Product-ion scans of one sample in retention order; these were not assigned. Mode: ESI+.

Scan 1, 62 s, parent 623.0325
(289.942,77),(331.953,103),(351.960,88),(393.970,201),(413.976,142),(415.973,139)
(455.987,222),(457.978,56),(475.994,226),(477.987,396),(540.006,1000),(541.010,132)
(558.016,314),(623.032,922)

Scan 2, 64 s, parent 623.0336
(289.943,66),(331.953,109),(351.962,81),(393.969,260),(413.977,150),(415.971,149)
(455.986,170),(457.983,60),(475.993,226),(477.989,382),(540.006,990),(541.010,132)
(558.017,284),(623.033,1000)

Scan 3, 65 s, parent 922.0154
(226.874,18),(286.915,24),(297.074,18),(305.205,22),(369.020,19),(622.035,29)
(677.984,17),(703.359,20),(714.583,17),(790.004,29),(922.015,1000)

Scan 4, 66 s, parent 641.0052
(220.042,66),(311.007,93),(455.980,73),(475.944,80),(477.994,73),(519.006,67)
(519.987,69),(540.023,79),(582.019,109),(602.026,1000),(602.998,128),(603.043,274)
(622.056,90),(638.015,75)

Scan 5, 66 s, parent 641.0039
(333.949,99),(393.961,101),(435.978,87),(517.996,140),(519.766,93),(540.020,101)
(541.006,96),(581.999,95),(601.925,143),(602.023,1000),(603.017,115),(603.908,113)

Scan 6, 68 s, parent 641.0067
(306.940,59),(334.767,53),(342.246,62),(351.952,59),(582.016,73),(602.023,1000)
(603.018,148),(622.018,50),(630.993,77)

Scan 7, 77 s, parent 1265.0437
(612.858,43),(622.041,79),(643.953,102),(644.008,1000),(645.022,116),(855.268,55)

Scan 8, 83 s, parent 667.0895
(477.993,83),(540.001,117),(622.027,1000),(623.039,149),(624.022,42)

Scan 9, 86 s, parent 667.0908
(393.965,46),(477.989,65),(478.972,62),(521.230,40),(540.002,91),(541.009,47)
(602.021,116),(620.437,46),(622.028,1000),(623.042,110)

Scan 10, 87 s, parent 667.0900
(539.999,146),(622.026,1000),(623.028,129)

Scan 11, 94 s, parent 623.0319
(289.942,63),(331.952,112),(351.959,107),(393.968,223),(413.975,134),(415.971,141)
(455.985,194),(457.980,69),(475.992,256),(477.988,412),(540.004,1000),(541.008,127)
(558.015,344),(623.030,863)

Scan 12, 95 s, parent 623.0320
(289.942,69),(331.953,128),(351.959,68),(393.969,209),(413.976,132),(415.970,155)
(455.987,187),(457.981,64),(475.992,216),(477.988,378),(540.005,1000),(541.007,120)
(558.017,323),(623.032,998)

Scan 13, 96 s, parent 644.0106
(247.971,80),(305.959,72),(517.991,129),(538.013,105),(541.974,66),(582.011,92)
(601.951,119),(602.028,1000),(603.020,109),(617.979,92),(619.950,68),(622.019,95)
(637.973,112),(644.009,798)

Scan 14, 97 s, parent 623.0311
(289.942,59),(331.952,107),(351.959,87),(393.969,209),(413.974,126),(415.971,144)
(455.986,173),(457.984,65),(475.992,213),(477.988,382),(540.004,1000),(541.005,110)
(558.015,288),(623.030,919)

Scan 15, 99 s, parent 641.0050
(242.049,47),(377.013,51),(539.997,45),(552.873,42),(582.003,55),(599.904,41)
(601.961,90),(602.024,1000),(603.031,149),(621.991,45),(641.011,109)

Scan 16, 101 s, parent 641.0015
(455.938,42),(517.998,55),(537.998,41),(540.011,70),(582.011,82),(601.951,68)
(602.020,1000),(602.924,47),(603.028,141),(637.965,41)

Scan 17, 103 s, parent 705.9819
(187.003,83),(461.865,58),(542.001,64),(582.023,111),(601.916,62),(601.986,107)
(602.027,250),(603.030,66),(622.039,101),(644.012,1000),(645.005,101),(646.011,88)
(685.966,91),(705.983,502)

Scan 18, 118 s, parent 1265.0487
(277.169,56),(476.824,50),(622.014,64),(643.944,110),(644.010,1000),(645.017,140)

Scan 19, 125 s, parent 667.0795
(222.989,68),(331.928,56),(333.943,43),(351.949,48),(413.975,79),(415.967,94)
(540.004,120),(586.990,51),(602.031,58),(619.932,56),(622.028,1000),(623.027,108)
(641.009,44)

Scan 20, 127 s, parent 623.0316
(269.937,64),(289.942,92),(331.953,136),(351.959,99),(393.971,266),(413.975,153)
(415.971,157),(455.986,237),(475.992,249),(477.989,407),(540.005,1000),(541.011,121)
(558.015,315),(623.032,778)

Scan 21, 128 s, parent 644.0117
(268.979,135),(455.981,113),(477.989,91),(518.010,137),(519.999,105),(542.011,108)
(562.005,116),(582.010,196),(602.025,1000),(603.013,92),(619.973,92),(637.985,90)
(639.968,98),(644.009,630)

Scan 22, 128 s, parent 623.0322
(289.942,60),(331.953,123),(351.958,80),(393.969,185),(413.976,152),(415.972,139)
(455.986,215),(457.982,74),(475.994,221),(477.989,409),(540.005,1000),(541.007,104)
(558.016,337),(623.031,958)

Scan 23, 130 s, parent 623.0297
(289.944,68),(331.955,107),(351.961,85),(393.969,223),(413.977,149),(415.974,168)
(455.988,188),(457.981,81),(475.995,210),(477.990,387),(540.007,1000),(541.012,122)
(558.019,322),(623.032,940)

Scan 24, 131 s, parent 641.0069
(235.957,103),(332.948,61),(378.913,59),(455.992,69),(458.866,72),(502.906,59)
(538.006,80),(540.005,78),(581.187,72),(582.020,130),(602.029,1000),(603.000,93)
(603.028,106),(617.949,91)

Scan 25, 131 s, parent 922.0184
(175.985,30),(247.938,24),(335.218,24),(454.929,22),(527.425,22),(643.990,53)
(677.972,57),(922.015,1000)

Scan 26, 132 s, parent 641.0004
(287.985,62),(308.901,50),(312.090,50),(321.000,61),(321.806,49),(417.961,66)
(477.993,57),(494.843,50),(517.997,49),(553.751,49),(602.016,1000),(603.021,207)
(604.005,67),(641.000,182)

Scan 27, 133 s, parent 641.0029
(331.949,44),(519.993,46),(539.981,63),(540.027,104),(582.001,66),(601.874,52)
(602.017,1000),(603.007,95)

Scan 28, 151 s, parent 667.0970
(301.978,43),(351.961,50),(459.906,45),(477.998,46),(509.906,47),(539.994,158)
(558.036,46),(602.010,68),(621.929,54),(622.034,1000),(623.029,101)

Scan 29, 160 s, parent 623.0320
(289.942,63),(331.953,132),(351.960,88),(393.970,245),(413.977,164),(415.972,149)
(455.988,202),(457.983,64),(475.993,230),(477.989,400),(540.005,1000),(541.009,125)
(558.018,337),(623.031,856)

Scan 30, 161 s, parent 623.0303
(289.941,77),(331.952,130),(351.957,82),(393.968,210),(413.976,169),(415.971,143)
(455.983,204),(457.978,65),(475.991,264),(477.986,397),(540.003,1000),(541.004,109)
(558.012,327),(623.027,927)

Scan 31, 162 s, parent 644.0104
(247.941,71),(394.954,81),(455.975,68),(517.978,91),(583.030,93),(601.971,164)
(602.023,1000),(603.016,104),(604.032,82),(617.974,90),(637.979,154),(639.966,79)
(640.990,68),(644.005,728)

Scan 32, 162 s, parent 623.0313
(289.939,71),(331.952,132),(351.957,78),(393.969,249),(413.973,155),(415.971,151)
(455.984,208),(457.979,73),(475.991,229),(477.987,414),(540.004,1000),(541.006,115)
(558.014,344),(623.032,977)

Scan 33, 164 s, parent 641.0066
(100.968,67),(245.984,46),(334.825,57),(456.878,52),(476.011,52),(480.982,57)
(540.010,194),(562.018,99),(582.008,139),(583.028,64),(601.890,57),(602.021,1000)
(603.022,102),(637.979,95)

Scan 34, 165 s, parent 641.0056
(368.933,43),(460.818,43),(475.027,43),(518.001,77),(538.016,67),(540.006,72)
(562.758,49),(582.023,51),(601.762,44),(601.889,52),(602.023,1000),(603.020,155)
(637.991,75),(641.014,84)

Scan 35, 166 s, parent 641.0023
(248.973,53),(455.988,55),(478.016,62),(538.005,42),(539.964,63),(582.021,53)
(601.948,65),(602.021,1000),(602.963,60),(603.042,68),(641.003,76)

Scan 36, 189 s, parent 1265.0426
(621.838,69),(622.021,101),(643.914,72),(644.004,1000),(644.700,59),(645.015,221)
(654.985,66),(828.813,53),(968.463,56),(999.073,59)

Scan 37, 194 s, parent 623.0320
(289.942,71),(331.953,106),(351.959,65),(393.970,226),(413.976,154),(415.972,150)
(455.986,177),(457.983,67),(475.991,228),(477.989,379),(540.005,1000),(541.005,110)
(558.016,332),(623.032,988)

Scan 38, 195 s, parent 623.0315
(289.943,72),(331.954,108),(351.959,108),(393.971,214),(413.979,133),(415.973,142)
(455.989,179),(457.982,61),(475.995,195),(477.991,383),(540.008,981),(541.009,107)
(558.018,314),(623.033,1000)

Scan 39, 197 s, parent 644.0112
(311.933,52),(351.226,64),(391.042,53),(477.990,56),(518.012,124),(540.019,95)
(581.994,87),(582.019,92),(586.255,53),(601.970,121),(602.026,1000),(603.016,82)
(604.017,98),(644.005,262)

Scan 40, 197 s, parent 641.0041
(267.079,45),(364.984,40),(371.968,50),(393.902,47),(518.014,48),(561.994,43)
(581.987,53),(582.023,64),(601.942,52),(602.021,1000),(603.027,148),(634.517,41)
(637.971,117),(641.008,73)

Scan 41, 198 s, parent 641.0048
(280.904,53),(331.133,63),(377.075,65),(412.837,59),(455.981,143),(538.007,54)
(540.006,145),(582.009,109),(601.938,77),(602.022,1000),(603.023,302),(622.018,72)
(637.980,153),(641.000,227)

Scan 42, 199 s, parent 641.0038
(538.014,54),(540.007,71),(582.013,67),(602.020,1000),(603.017,113)

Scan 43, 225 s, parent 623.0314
(289.942,80),(331.952,115),(351.958,73),(393.969,214),(413.975,142),(415.971,122)
(455.986,197),(457.982,61),(475.993,241),(477.988,373),(540.006,1000),(541.009,115)
(558.017,323),(623.031,856)

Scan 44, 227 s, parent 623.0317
(289.942,53),(331.952,118),(351.959,78),(393.970,234),(413.974,145),(415.973,139)
(455.987,200),(457.978,67),(475.992,192),(477.989,362),(540.005,1000),(541.005,101)
(558.017,325),(623.031,938)

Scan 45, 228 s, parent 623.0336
(289.943,60),(331.952,92),(351.960,88),(393.970,213),(413.978,129),(415.970,115)
(455.987,205),(457.983,66),(475.993,198),(477.990,353),(540.007,1000),(541.007,107)
(558.016,320),(623.032,903)

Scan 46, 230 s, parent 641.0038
(306.985,50),(400.854,40),(444.876,45),(479.045,50),(539.975,76),(540.025,66)
(561.990,73),(599.958,41),(602.022,1000),(602.966,58),(603.027,103),(641.000,132)

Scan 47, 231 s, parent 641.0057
(209.117,96),(283.083,97),(393.958,122),(432.014,101),(437.810,135),(518.006,104)
(520.003,143),(540.004,163),(562.013,119),(594.807,108),(600.133,97),(601.956,112)
(602.028,1000),(603.022,150)

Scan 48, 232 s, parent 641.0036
(167.938,63),(370.993,65),(425.920,67),(436.772,63),(518.018,89),(528.686,64)
(538.004,105),(562.026,77),(582.015,93),(602.025,1000),(603.027,172),(604.018,112)
(617.960,80),(622.034,147)

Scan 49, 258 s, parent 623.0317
(289.943,88),(329.958,62),(331.952,131),(351.959,85),(393.970,231),(413.977,135)
(415.972,125),(455.986,225),(475.993,235),(477.988,418),(540.006,1000),(541.007,109)
(558.016,310),(623.032,872)

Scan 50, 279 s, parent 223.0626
(103.057,459),(143.995,271),(164.987,275),(169.036,697),(180.982,307),(191.004,1000)
(192.058,303),(196.978,287),(207.032,963),(208.031,348),(209.010,942),(209.976,307)
(210.013,283),(213.013,332)

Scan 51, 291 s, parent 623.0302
(289.941,82),(331.952,122),(351.959,91),(393.968,281),(413.976,147),(415.971,160)
(455.986,189),(457.983,67),(475.992,251),(477.988,383),(540.005,1000),(541.008,108)
(558.015,337),(623.030,870)

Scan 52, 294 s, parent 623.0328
(289.941,68),(331.952,113),(351.959,94),(393.968,223),(413.975,122),(415.972,134)
(455.984,217),(457.980,67),(475.988,252),(477.985,422),(540.002,1000),(541.003,129)
(558.012,327),(623.029,937)

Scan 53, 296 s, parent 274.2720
(102.085,55),(106.084,117),(120.990,63),(174.093,46),(176.057,61),(177.136,47)
(178.998,58),(211.889,48),(230.250,103),(230.885,46),(235.000,45),(256.246,213)
(274.273,1000)

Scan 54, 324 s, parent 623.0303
(289.942,65),(331.953,114),(351.960,89),(393.970,262),(413.976,144),(415.970,130)
(455.988,188),(457.983,67),(475.992,237),(477.988,404),(540.007,1000),(541.008,135)
(558.016,325),(623.031,894)

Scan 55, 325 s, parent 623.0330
(289.939,67),(331.951,164),(351.957,95),(393.965,211),(413.975,157),(415.969,142)
(455.981,196),(457.978,72),(475.987,269),(477.984,401),(540.001,1000),(541.004,128)
(558.013,359),(623.028,959)

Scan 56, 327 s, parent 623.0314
(289.942,97),(331.952,123),(351.959,93),(393.968,240),(413.976,189),(415.972,178)
(455.985,206),(457.981,76),(475.992,247),(477.988,420),(540.005,1000),(541.010,136)
(558.017,359),(623.032,897)

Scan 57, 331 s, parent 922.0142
(120.079,45),(131.117,47),(187.035,45),(194.868,41),(225.160,41),(239.073,39)
(280.802,46),(344.156,46),(565.973,47),(567.067,44),(644.004,82),(677.954,41)
(784.552,52),(922.015,1000)

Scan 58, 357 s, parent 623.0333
(289.939,88),(331.951,148),(333.945,76),(351.957,105),(393.965,269),(395.964,70)
(413.972,134),(415.969,166),(455.981,227),(475.989,238),(477.984,397),(539.998,1000)
(541.003,135),(558.009,354)

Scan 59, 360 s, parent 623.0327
(289.946,83),(331.957,151),(351.961,80),(393.975,231),(413.980,149),(415.975,151)
(455.988,179),(475.996,259),(477.991,419),(478.989,70),(540.009,1000),(541.012,132)
(558.020,357),(623.034,779)

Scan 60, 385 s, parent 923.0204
(125.101,215),(223.052,212),(301.139,461),(433.787,152),(601.784,152),(717.897,178)
(728.555,152),(789.992,341),(923.015,1000)

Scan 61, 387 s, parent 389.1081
(149.044,70),(167.057,71),(207.034,126),(223.066,304),(225.042,1000),(227.030,212)
(235.137,59),(243.092,60),(281.058,67),(283.030,84),(284.029,76),(299.021,68)
(299.060,280),(300.067,76)

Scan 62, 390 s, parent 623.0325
(289.944,63),(331.953,104),(351.959,101),(393.969,240),(413.976,159),(415.972,146)
(455.986,216),(457.986,64),(475.992,234),(477.989,393),(540.005,1000),(541.007,106)
(558.016,338),(623.033,847)

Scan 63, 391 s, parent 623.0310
(289.942,74),(331.951,135),(351.959,116),(393.969,274),(413.977,159),(415.971,145)
(455.987,191),(457.982,96),(475.993,243),(477.988,402),(540.005,1000),(541.009,106)
(558.016,358),(623.032,822)

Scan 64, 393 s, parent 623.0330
(289.942,72),(331.949,135),(351.956,92),(393.968,226),(413.974,133),(415.970,130)
(455.982,171),(457.978,73),(475.992,195),(477.987,332),(540.002,1000),(541.007,112)
(558.015,280),(623.029,821)

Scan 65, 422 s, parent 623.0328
(289.942,68),(331.953,124),(351.961,80),(393.970,229),(413.977,172),(415.972,123)
(455.987,200),(457.980,75),(475.993,194),(477.989,405),(540.006,1000),(541.009,124)
(558.018,305),(623.032,883)

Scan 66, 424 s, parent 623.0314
(289.941,84),(331.952,138),(351.958,110),(393.970,250),(413.974,155),(415.973,160)
(455.986,222),(457.982,62),(475.994,262),(477.989,359),(540.007,1000),(541.012,123)
(558.016,359),(623.033,936)

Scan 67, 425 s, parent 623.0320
(269.934,71),(331.952,152),(351.957,78),(393.972,271),(413.978,143),(415.974,146)
(455.986,191),(457.979,76),(475.992,215),(477.990,366),(540.006,990),(541.010,142)
(558.017,294),(623.033,1000)

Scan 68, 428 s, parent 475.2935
(251.046,1000),(252.049,194),(307.107,484),(308.110,134),(363.170,400),(364.176,110)

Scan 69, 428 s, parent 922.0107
(237.188,56),(451.292,60),(475.295,48),(537.241,46),(613.562,48),(623.209,47)
(677.950,104),(908.575,54),(922.017,1000)

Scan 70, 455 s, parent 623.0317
(289.942,77),(331.954,112),(351.956,114),(393.971,273),(413.976,187),(415.971,153)
(455.988,183),(457.984,60),(475.993,269),(477.989,353),(540.006,1000),(541.006,119)
(558.018,311),(623.031,788)

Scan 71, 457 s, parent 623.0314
(289.942,95),(331.952,131),(351.960,86),(393.969,235),(413.976,166),(415.970,141)
(455.985,239),(457.979,97),(475.990,244),(477.989,420),(540.005,1000),(541.007,128)
(558.015,303),(623.031,871)

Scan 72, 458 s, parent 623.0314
(289.940,94),(331.953,144),(351.958,114),(393.968,255),(395.965,66),(413.974,164)
(415.971,192),(455.985,234),(475.993,264),(477.987,428),(540.006,1000),(541.008,166)
(558.014,359),(623.032,815)

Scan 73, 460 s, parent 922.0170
(177.027,80),(228.913,70),(289.178,67),(355.185,55),(537.796,61),(565.706,60)
(790.005,98),(922.016,1000)

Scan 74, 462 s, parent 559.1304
(124.938,52),(184.890,56),(223.062,44),(224.061,58),(225.044,40),(226.040,71)
(227.034,116),(268.997,46),(285.009,61),(286.012,39),(357.045,39),(358.075,54)
(458.960,41),(559.132,1000)

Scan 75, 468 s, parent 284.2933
(102.093,60),(111.087,97),(135.114,52),(144.138,49),(200.189,58),(210.881,49)
(221.952,52),(224.093,58),(228.889,114),(233.911,61),(236.049,52),(240.270,63)
(241.274,51),(284.294,1000)

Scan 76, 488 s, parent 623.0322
(289.941,78),(331.953,159),(351.960,88),(393.970,284),(413.976,177),(415.973,196)
(455.987,220),(457.981,84),(475.993,250),(477.989,389),(540.005,1000),(541.010,131)
(558.017,356),(623.032,870)

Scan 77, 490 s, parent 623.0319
(289.942,98),(329.959,72),(331.953,134),(393.971,276),(413.974,197),(415.970,188)
(455.986,203),(457.983,87),(475.993,245),(477.989,456),(540.007,1000),(541.010,124)
(558.016,326),(623.032,864)

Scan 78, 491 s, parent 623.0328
(331.953,113),(351.959,110),(393.971,266),(413.975,165),(415.971,160),(455.986,238)
(457.983,69),(475.991,260),(477.989,466),(478.985,66),(540.008,1000),(541.008,146)
(558.017,366),(623.033,862)

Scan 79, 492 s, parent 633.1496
(223.065,68),(225.053,41),(283.053,37),(285.008,111),(286.010,50),(299.060,101)
(301.058,99),(355.070,98),(356.068,70),(357.066,112),(358.068,41),(359.069,45)
(361.028,58),(633.149,1000)

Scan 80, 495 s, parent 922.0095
(162.905,43),(167.019,50),(175.048,49),(214.013,70),(215.137,43),(216.112,50)
(284.821,115),(342.765,71),(551.311,59),(790.001,52),(922.018,1000)

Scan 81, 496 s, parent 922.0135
(242.845,46),(249.111,53),(284.811,164),(321.175,68),(365.262,44),(380.213,44)
(389.228,43),(415.021,49),(547.924,47),(573.661,54),(640.832,54),(731.039,50)
(922.019,1000)

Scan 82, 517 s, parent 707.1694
(223.063,50),(227.042,50),(287.005,42),(297.085,46),(299.057,41),(300.032,40)
(301.058,72),(355.072,65),(357.063,103),(358.065,37),(359.030,62),(361.039,55)
(371.099,38),(707.169,1000)

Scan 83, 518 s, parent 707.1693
(223.060,30),(224.063,33),(225.053,45),(285.006,23),(286.002,21),(299.051,21)
(300.066,27),(301.057,25),(355.067,52),(356.073,60),(357.068,49),(360.030,29)
(361.024,43),(707.168,1000)

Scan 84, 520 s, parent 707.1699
(132.986,41),(165.024,46),(181.086,76),(184.894,41),(188.039,57),(223.020,40)
(223.063,60),(300.049,63),(333.325,41),(357.045,41),(357.067,61),(361.020,51)
(371.164,44),(707.171,1000)

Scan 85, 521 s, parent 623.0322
(289.942,96),(331.951,144),(351.956,110),(393.969,248),(413.975,174),(415.971,140)
(455.985,217),(457.981,64),(475.991,220),(477.990,414),(540.004,1000),(541.010,109)
(558.016,357),(623.033,879)

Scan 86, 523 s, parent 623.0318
(289.942,86),(331.952,126),(351.958,96),(393.968,241),(413.978,158),(415.968,118)
(455.987,180),(457.979,93),(475.995,242),(477.988,351),(540.006,1000),(541.009,134)
(558.016,323),(623.032,813)

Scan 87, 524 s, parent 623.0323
(289.942,86),(290.926,60),(331.951,120),(351.958,121),(393.969,246),(413.972,156)
(415.973,117),(455.987,205),(475.994,183),(477.990,381),(540.006,1000),(541.008,110)
(558.016,349),(623.032,874)

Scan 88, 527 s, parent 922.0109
(191.904,68),(215.172,76),(245.929,51),(267.113,47),(277.114,54),(284.817,156)
(361.269,70),(485.324,52),(922.011,1000)

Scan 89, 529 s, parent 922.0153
(111.049,52),(191.904,45),(203.051,44),(220.083,44),(233.986,58),(246.839,60)
(284.818,130),(321.922,50),(330.002,45),(405.315,48),(499.261,46),(565.964,54)
(790.007,46),(922.015,1000)

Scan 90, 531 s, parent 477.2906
(253.042,1000),(254.044,96),(271.049,54),(309.101,403),(310.107,108),(365.166,173)

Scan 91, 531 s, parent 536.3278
(147.115,71),(253.041,899),(254.045,95),(271.053,59),(282.275,131),(283.285,43)
(309.105,1000),(310.108,212),(327.112,53),(365.166,856),(366.173,186),(421.232,87)

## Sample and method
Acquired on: Q Exactive
Study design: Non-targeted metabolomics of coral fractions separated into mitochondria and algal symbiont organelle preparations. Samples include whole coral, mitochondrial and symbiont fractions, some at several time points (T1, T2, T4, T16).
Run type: blank
Title: Coral Organelles
